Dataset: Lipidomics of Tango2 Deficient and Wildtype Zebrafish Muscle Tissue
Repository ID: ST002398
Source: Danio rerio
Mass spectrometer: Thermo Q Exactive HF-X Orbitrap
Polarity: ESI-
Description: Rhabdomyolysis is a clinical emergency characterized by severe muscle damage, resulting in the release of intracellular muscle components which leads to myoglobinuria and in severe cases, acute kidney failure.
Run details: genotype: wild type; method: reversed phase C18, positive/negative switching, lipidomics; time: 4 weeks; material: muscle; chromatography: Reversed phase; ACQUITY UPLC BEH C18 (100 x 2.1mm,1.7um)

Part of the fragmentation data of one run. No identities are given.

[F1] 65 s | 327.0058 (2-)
50.1987 (2), 52.0322 (2), 56.5982 (2), 60.5846 (3), 73.7846 (2), 87.0071 (2), 93.8356 (2), 112.3131 (2), 121.5174 (2), 126.6270 (2), 178.9931 (2), 187.1144 (2), 218.5440 (6), 218.5706 (4), 286.9925 (8), 306.9995 (23), 327.0053 (100)

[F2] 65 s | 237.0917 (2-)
79.9563 (11), 80.9639 (1), 106.9799 (2), 124.0065 (1), 158.8464 (2), 193.0650 (1), 207.0806 (1), 219.2581 (1), 237.0916 (100)

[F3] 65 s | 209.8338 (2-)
61.9873 (1), 78.9179 (9), 80.9159 (20), 124.0067 (2), 127.8695 (100), 128.8775 (1), 129.8665 (47), 159.8596 (24), 161.8567 (13), 164.8356 (39), 165.8435 (39), 166.0176 (2), 174.9213 (2), 177.8597 (3), 209.8337 (5), 219.2383 (2)

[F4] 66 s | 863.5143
60.9160 (58), 60.9190 (100), 94.9021 (47), 570.1298 (44), 701.6337 (76), 838.6992 (48)

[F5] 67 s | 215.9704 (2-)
60.5685 (1), 78.9179 (10), 80.9159 (11), 90.8371 (1), 95.0617 (1), 108.0443 (2), 122.8931 (2), 123.9014 (2), 125.8725 (100), 126.8804 (7), 127.8695 (3), 134.8645 (23), 136.8621 (8), 141.9127 (1), 145.0266 (1), 152.5536 (1), 157.8625 (31), 158.8469 (1), 167.3945 (1), 170.8700 (4), 172.9922 (2), 173.0457 (2), 179.9279 (6), 184.8577 (3), 199.0257 (2), 219.0658 (2), 219.0902 (2)

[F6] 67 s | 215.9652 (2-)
60.3938 (1), 60.8283 (2), 66.3568 (1), 78.9178 (9), 79.9569 (1), 80.9158 (9), 122.8936 (2), 123.9010 (2), 125.8725 (100), 126.8806 (7), 127.8695 (2), 134.8646 (22), 136.8622 (8), 141.9113 (2), 157.8625 (28), 167.9805 (1), 169.0206 (1), 170.8704 (4), 172.9924 (3), 173.0459 (3), 179.9279 (8), 184.8584 (4), 199.0267 (1), 218.3838 (1), 219.0599 (2), 219.0950 (1)

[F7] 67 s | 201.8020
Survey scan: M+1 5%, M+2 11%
164.8356 (100), 166.8327 (31), 201.8018 (84)

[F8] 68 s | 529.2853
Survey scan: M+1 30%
96.9592 (11), 216.4576 (4), 301.7065 (1), 529.2849 (100)

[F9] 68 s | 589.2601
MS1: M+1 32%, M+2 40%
60.9247 (2), 96.9592 (4), 531.3004 (100), 589.2593 (29)

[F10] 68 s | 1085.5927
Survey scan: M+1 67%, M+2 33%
96.9593 (3), 217.8132 (3), 217.8386 (1), 531.3005 (100), 1085.5925 (9)

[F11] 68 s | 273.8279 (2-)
68.9948 (9), 112.9848 (23), 144.8711 (8), 160.8416 (5), 179.8402 (100), 238.8583 (5), 273.8278 (15)

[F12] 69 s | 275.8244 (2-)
68.9948 (7), 87.0078 (2), 88.0396 (2), 112.9848 (24), 124.0065 (2), 127.0505 (2), 144.8713 (3), 146.8680 (5), 162.8388 (5), 181.8372 (100), 218.1030 (2), 238.8584 (1), 240.8556 (3), 275.8248 (14)
